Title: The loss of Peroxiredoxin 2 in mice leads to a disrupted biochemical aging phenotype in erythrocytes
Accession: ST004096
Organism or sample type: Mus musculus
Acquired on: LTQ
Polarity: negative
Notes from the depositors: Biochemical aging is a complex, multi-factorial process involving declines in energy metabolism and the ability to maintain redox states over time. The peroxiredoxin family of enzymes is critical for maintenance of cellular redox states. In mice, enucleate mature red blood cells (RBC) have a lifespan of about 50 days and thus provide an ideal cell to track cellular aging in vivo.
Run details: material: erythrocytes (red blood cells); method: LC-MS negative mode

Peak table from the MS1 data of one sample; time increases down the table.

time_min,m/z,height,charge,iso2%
3.30,344.5,1.6e3,-,-
3.30,526.1,1.6e3,-,-
3.31,245.0,6.0e3,-,-
3.31,361.0,2.2e3,1,-
3.31,426.5,1.6e3,-,-
3.31,476.3,1.5e3,-,-
3.31,480.5,1.5e3,-,-
3.32,160.3,3.1e3,-,-
3.32,534.2,1.7e3,-,-
3.32,450.0,1.6e3,-,-
3.32,366.5,1.6e3,-,-
3.33,459.7,1.6e3,-,-
3.33,328.4,3.2e3,-,-
3.34,338.5,3.8e3,-,-
3.34,370.7,2.2e3,-,-
3.34,250.2,1.9e3,-,-
3.34,288.6,1.6e3,-,-
3.34,355.0,1.6e3,-,-
3.34,412.9,1.6e3,-,-
3.35,338.8,4.9e3,-,-
3.35,330.7,4.7e3,-,-
3.35,322.9,2.3e3,-,-
3.35,140.2,2.1e3,-,-
3.35,396.5,2.0e3,-,-
3.35,315.0,1.9e3,-,-
3.35,398.8,1.5e3,-,-
3.36,356.5,2.5e3,-,-
3.36,418.5,2.4e3,-,-
3.36,252.1,4.5e3,-,-
3.36,357.0,2.1e3,-,-
3.36,340.8,1.7e3,-,-
3.37,142.3,5.0e3,-,-
3.37,433.0,2.0e3,-,-
3.37,430.0,1.9e3,-,-
3.37,276.0,1.7e3,-,-
3.38,122.4,1.3e4,-,-
3.38,144.3,7.2e3,-,-
3.39,400.8,2.2e3,-,-
3.39,394.7,1.5e3,-,-
3.39,401.2,2.4e3,-,-
3.39,460.3,2.1e3,-,-
3.39,354.9,1.5e3,-,-
3.40,208.1,7.7e3,-,-
3.40,313.1,5.3e3,1,-
3.40,267.1,3.7e3,-,-
3.40,274.7,1.8e3,-,-
3.41,329.3,2.5e3,-,-
3.41,416.7,1.8e3,-,-
3.41,424.5,1.6e3,-,-
3.41,323.3,1.6e3,-,-
3.42,240.2,2.7e3,-,-
3.42,266.5,2.4e3,-,-
3.42,399.2,1.8e3,-,-
3.42,432.2,1.0e4,1,21
3.42,218.2,2.5e3,-,-
3.43,338.0,2.9e3,-,-
3.43,368.2,1.6e3,-,-
3.44,333.5,2.8e3,-,-
3.44,226.2,2.1e3,-,-
3.45,456.4,2.8e3,1,-
3.45,286.3,2.3e3,-,-
3.45,237.1,1.8e3,-,-
3.45,450.5,1.6e3,-,-
3.46,154.2,5.4e3,-,-
3.46,250.2,2.8e3,-,-
3.46,287.2,1.6e3,-,-
3.47,373.0,2.8e3,-,-
3.47,384.6,2.2e3,-,-
3.47,204.1,1.8e3,-,-
3.48,235.1,2.3e3,-,-
3.48,136.2,1.0e4,-,-
3.48,329.0,3.7e3,-,-
3.48,324.6,2.5e3,-,-
3.48,552.0,1.8e3,-,-
3.48,400.4,1.7e3,-,-
3.49,322.7,2.3e3,-,-
3.49,540.2,1.7e3,-,-
3.49,314.8,1.7e3,-,-
3.49,411.6,1.6e3,-,-
3.50,362.1,1.7e3,-,-
3.50,288.9,1.5e3,-,-
3.51,330.4,3.0e3,-,-
3.51,294.3,2.3e3,-,-
3.51,254.6,1.4e4,-,-
3.51,434.4,1.9e3,-,-
3.51,263.1,1.5e3,-,-
3.52,206.3,2.7e3,-,-
3.52,669.2,2.1e3,-,-
3.52,416.7,1.9e3,-,-
3.52,433.7,1.7e3,-,-
3.53,313.2,5.7e3,1,-
3.53,347.0,2.0e3,-,-
3.53,272.7,2.0e3,-,-
3.53,396.6,1.7e3,-,-
3.53,360.8,1.6e3,-,-
3.54,338.6,3.9e3,-,-
3.54,624.0,1.7e3,-,-
3.54,304.3,1.5e3,-,-
3.54,441.2,7.0e3,-,-
3.54,456.2,2.3e3,-,-
3.54,365.3,1.9e3,-,-
3.54,367.4,1.6e3,-,-
3.55,202.3,5.1e3,-,-
3.55,478.5,1.7e3,-,-
3.56,418.0,2.7e3,-,-
3.56,310.3,1.9e3,-,-
3.56,234.1,1.7e3,-,-
3.56,374.8,1.5e3,-,-
3.57,246.9,2.9e3,-,-
3.57,440.5,2.5e3,-,-
3.57,204.3,2.0e3,-,-
3.57,611.3,1.6e3,-,-
3.57,266.5,2.1e3,-,-
3.57,620.0,1.9e3,-,-
3.57,373.8,1.6e3,-,-
3.58,327.0,4.4e3,-,-
3.58,285.2,3.8e3,-,-
3.58,350.6,3.0e3,-,-
3.58,259.2,2.2e3,-,-
3.58,287.3,2.0e3,-,-
3.58,340.5,1.7e3,-,-
3.58,536.7,1.6e3,-,-
3.59,338.0,3.1e3,-,-
3.59,286.2,1.6e3,-,-
3.60,469.1,3.6e3,1,-
3.60,338.9,3.4e3,-,-
3.60,372.2,2.4e3,-,-
3.60,523.4,2.0e3,-,-
3.60,342.8,1.5e3,-,-
3.60,428.8,1.5e3,-,-
3.60,274.3,1.7e3,-,-
3.60,348.3,1.5e3,-,-
3.61,378.7,1.5e3,-,-
3.62,268.3,2.4e3,-,-
3.62,300.4,2.0e3,-,-
3.62,363.1,1.8e3,-,-
3.62,385.5,1.8e3,-,-
3.62,512.3,1.6e3,-,-
3.62,354.5,1.5e3,-,-
3.63,221.2,4.8e3,-,-
3.63,274.9,3.7e3,-,-
3.63,479.7,2.1e3,-,-
3.63,302.1,1.7e3,-,-
3.63,224.2,3.3e3,-,-
3.63,329.9,1.7e3,-,-
3.64,144.3,1.1e4,-,-
3.64,264.6,2.3e3,-,-
3.64,337.4,1.8e3,-,-
3.64,399.4,1.6e3,-,-
3.65,313.3,4.0e3,-,-
3.65,316.5,3.1e3,-,-
3.65,323.1,1.7e3,-,-
3.65,322.3,1.7e3,-,-
3.66,122.3,1.4e4,-,-
3.66,570.3,1.8e3,-,-
3.66,360.8,1.6e3,-,-
3.66,618.8,1.5e3,-,-
3.66,325.3,6.7e3,-,-
3.66,286.7,2.4e3,-,-
3.66,329.4,2.1e3,-,-
3.66,315.3,2.0e3,-,-
3.66,461.5,1.6e3,-,-
3.67,342.2,2.6e3,-,-
3.67,432.3,2.2e3,-,-
3.67,373.5,2.0e3,-,-
3.67,351.1,1.8e3,-,-
3.67,486.3,1.8e3,-,-
3.67,677.5,1.6e3,-,-
3.68,267.1,3.9e3,-,-
3.68,342.1,3.7e3,-,-
3.68,341.0,1.9e3,-,-
3.68,236.2,1.7e3,-,-
3.68,368.8,1.7e3,-,-
3.68,252.3,1.6e3,-,-
3.68,358.9,1.5e3,-,-
3.69,450.1,1.8e3,-,-
3.69,322.6,1.6e3,-,-
3.69,357.9,1.5e3,-,-
3.70,333.7,2.7e3,-,-
3.70,448.5,1.9e3,-,-
3.70,396.4,1.8e3,-,-
3.71,440.4,3.0e3,-,-
3.71,460.8,1.6e3,-,-
3.71,440.6,2.6e3,-,-
3.71,432.9,1.5e3,-,-
3.72,250.8,6.2e3,-,-
3.72,330.7,3.2e3,-,-
3.72,261.1,2.3e3,-,-
3.72,396.2,2.0e3,-,-
3.72,370.8,1.8e3,-,-
3.72,388.8,1.7e3,-,-
3.72,705.4,1.6e3,-,-
3.73,328.9,4.3e3,-,-
3.73,339.5,2.4e3,-,-
3.73,353.4,2.2e3,-,-
3.73,433.9,1.9e3,-,-
3.74,304.3,1.9e3,-,-
3.74,478.7,1.6e3,-,-
3.74,324.2,1.5e3,-,-
3.74,258.4,2.0e3,-,-
3.74,692.7,1.6e3,-,-
3.75,446.9,2.3e3,-,-
3.75,323.1,2.0e3,-,-
3.75,530.5,1.7e3,-,-
3.75,501.3,1.7e3,-,-
3.75,287.2,1.6e3,-,-
3.76,228.4,8.9e3,-,-
3.76,384.7,2.5e3,-,-
3.76,314.9,2.4e3,-,-
3.76,174.3,2.2e3,-,-
3.76,354.9,1.9e3,-,-
3.76,589.7,1.5e3,-,-
3.76,410.8,1.5e3,-,-
3.76,458.6,1.5e3,-,-
3.76,435.4,1.5e3,-,-
3.77,447.8,2.2e3,-,-
3.77,474.7,1.9e3,-,-
3.77,375.3,1.7e3,-,-
3.77,497.1,1.6e3,-,-
3.77,411.9,1.5e3,-,-
3.77,349.0,1.5e3,-,-
3.77,338.6,6.2e3,-,-
3.77,418.4,3.2e3,-,-
3.77,240.1,2.1e3,-,-
3.77,398.6,1.8e3,-,-
3.77,308.3,1.7e3,-,-
3.78,301.1,7.3e3,1,-
3.78,350.7,3.2e3,-,-
3.78,313.4,2.2e3,-,-
3.78,712.7,1.7e3,-,-
3.79,203.1,8.1e3,-,-
3.79,333.5,3.8e3,-,-
3.79,156.3,3.7e3,-,-
3.79,351.1,2.2e3,-,-
3.79,362.4,1.9e3,-,-
3.79,322.6,1.9e3,-,-
3.79,315.5,1.6e3,-,-
3.79,535.7,1.5e3,-,-
3.80,454.7,1.9e3,-,-
3.80,601.5,1.9e3,-,-
3.80,370.4,1.8e3,-,-
3.80,354.5,1.8e3,-,-
3.80,590.1,1.7e3,-,-
3.80,523.4,1.5e3,-,-
3.80,204.2,5.6e3,-,-
3.80,312.5,4.6e3,-,-
3.80,251.0,4.5e3,-,-
3.80,250.3,2.8e3,-,-
3.80,272.4,2.2e3,-,-
3.80,567.4,1.8e3,-,-
3.81,417.1,2.8e3,-,-
3.81,345.3,1.9e3,-,-
3.81,566.5,1.8e3,-,-
3.81,394.6,1.6e3,-,-
3.81,499.5,1.5e3,-,-
3.82,241.2,7.3e3,-,-
3.82,174.2,2.7e3,-,-
3.82,600.3,1.8e3,-,-
3.82,323.6,1.7e3,-,-
3.82,268.3,1.6e3,-,-
3.83,300.6,4.5e3,-,-
3.83,267.4,2.6e3,-,-
3.83,328.1,2.3e3,-,-
3.83,378.7,2.3e3,-,-
3.83,599.2,2.2e3,-,-
3.83,388.4,2.0e3,-,-
3.83,600.7,1.8e3,-,-
3.83,540.5,1.5e3,-,-
3.83,403.3,2.2e3,-,-
3.83,274.7,2.2e3,-,-
3.83,249.1,2.1e3,-,-
3.83,599.5,1.8e3,-,-
3.83,493.9,1.5e3,-,-
3.83,431.4,1.5e3,-,-
3.84,374.4,2.2e3,-,-
3.84,238.3,2.1e3,-,-
3.84,411.2,1.9e3,-,-
3.85,314.5,2.6e3,-,-
3.85,424.3,2.1e3,-,-
3.85,456.9,2.0e3,-,-
3.85,646.0,1.8e3,-,-
3.85,583.2,1.5e3,-,-
3.85,336.7,1.5e3,-,-
3.85,475.6,1.5e3,-,-
3.86,328.5,4.1e3,-,-
3.86,338.3,4.0e3,-,-
3.86,326.4,3.3e3,-,-
3.86,333.1,3.1e3,-,-
3.86,678.3,1.9e3,-,-
3.86,429.0,1.8e3,-,-
3.86,462.1,1.7e3,-,-
3.86,455.9,1.7e3,-,-
3.86,289.0,1.6e3,-,-
3.86,561.7,1.5e3,-,-
3.87,327.1,4.2e3,-,-
3.87,309.3,2.9e3,-,-
3.87,399.6,1.7e3,-,-
3.87,452.8,1.5e3,-,-
3.88,313.1,4.5e3,-,-
3.88,502.6,2.3e3,-,-
3.88,434.3,2.2e3,-,-
3.88,419.3,1.5e3,-,-
3.89,334.5,5.4e3,-,-
3.89,316.8,4.1e3,-,-
3.89,433.5,1.8e3,-,-
3.89,520.6,1.7e3,-,-
3.89,425.2,1.6e3,-,-
3.89,263.1,1.6e3,-,-
3.89,258.2,1.6e3,-,-
3.89,404.9,1.5e3,-,-
3.89,432.8,1.5e3,-,-
3.90,273.1,2.1e3,-,-
3.90,435.7,1.6e3,-,-
3.91,250.4,5.2e3,-,-
3.91,344.3,2.1e3,-,-
3.91,484.0,2.0e3,-,-
3.91,302.0,2.0e3,-,-
3.91,552.3,1.6e3,-,-
3.92,300.4,2.2e3,-,-
3.92,340.2,1.6e3,-,-
3.92,307.3,2.0e3,-,-
3.92,216.2,1.7e3,-,-
3.92,480.3,1.7e3,-,-
3.93,192.1,2.2e3,-,-
3.93,337.2,2.0e3,-,-
3.93,314.5,1.7e3,-,-
3.94,345.1,3.6e3,-,-
3.94,326.2,2.6e3,-,-
3.94,386.9,2.4e3,-,-
3.94,370.7,2.2e3,-,-
3.94,347.3,2.1e3,-,-
3.94,322.2,1.9e3,-,-
3.94,287.2,1.8e3,-,-
3.94,459.2,1.7e3,-,-
3.95,202.3,4.9e3,-,-
3.95,302.6,2.1e3,-,-
3.95,335.4,1.9e3,-,-
3.95,347.1,1.9e3,-,-
3.95,456.7,1.8e3,-,-
3.95,406.5,1.8e3,-,-
3.95,429.5,1.5e3,-,-
3.95,431.0,1.5e3,-,-
3.95,323.0,2.7e3,-,-
3.95,291.2,2.6e3,-,-
3.95,475.9,2.4e3,-,-
3.95,238.2,1.6e3,-,-
3.96,242.2,1.6e4,-,-
3.96,298.2,8.1e3,-,-
3.96,694.0,1.9e3,-,-
3.96,529.5,1.6e3,-,-
3.96,518.1,1.5e3,-,-
3.96,672.2,1.5e3,-,-
3.97,339.5,2.5e3,-,-
3.97,342.2,2.2e3,-,-
3.97,224.2,1.8e3,-,-
3.97,268.3,1.7e3,-,-
3.97,441.3,1.6e3,-,-
3.98,329.3,3.8e3,-,-
3.98,272.7,2.9e3,-,-
3.98,501.6,2.5e3,-,-
3.98,341.3,2.3e3,-,-
3.98,373.8,2.1e3,-,-
3.98,355.8,2.0e3,-,-
3.98,338.7,4.8e3,-,-
3.98,400.5,2.4e3,-,-
3.98,336.6,2.0e3,-,-
3.98,354.5,2.0e3,-,-
3.98,365.2,1.9e3,-,-
3.98,414.7,1.8e3,-,-
3.98,331.4,1.8e3,-,-
3.98,369.0,1.6e3,-,-
3.98,395.5,1.6e3,-,-
3.99,328.6,3.6e3,-,-
3.99,386.9,2.9e3,-,-
3.99,258.6,2.7e3,-,-
3.99,434.0,2.5e3,-,-
3.99,340.6,1.8e3,-,-
3.99,375.5,1.7e3,-,-
3.99,308.4,1.7e3,-,-
3.99,382.9,1.7e3,-,-
3.99,420.9,1.7e3,-,-
3.99,494.9,1.7e3,-,-
3.99,273.7,1.6e3,-,-
3.99,289.0,1.5e3,-,-
4.00,396.6,2.8e3,-,-
4.00,417.1,2.6e3,-,-
4.00,358.9,2.3e3,-,-
4.00,521.9,1.7e3,-,-
4.00,386.6,1.6e3,-,-
4.00,503.4,1.5e3,-,-
4.01,337.9,2.8e3,-,-
4.01,264.5,2.5e3,-,-
4.01,250.2,2.3e3,-,-
4.01,322.7,2.3e3,-,-
4.01,454.7,1.9e3,-,-
4.01,463.0,1.8e3,-,-
4.01,458.4,1.7e3,-,-
4.01,296.4,3.0e3,-,-
4.01,488.7,1.9e3,-,-
4.02,313.0,1.0e4,-,-
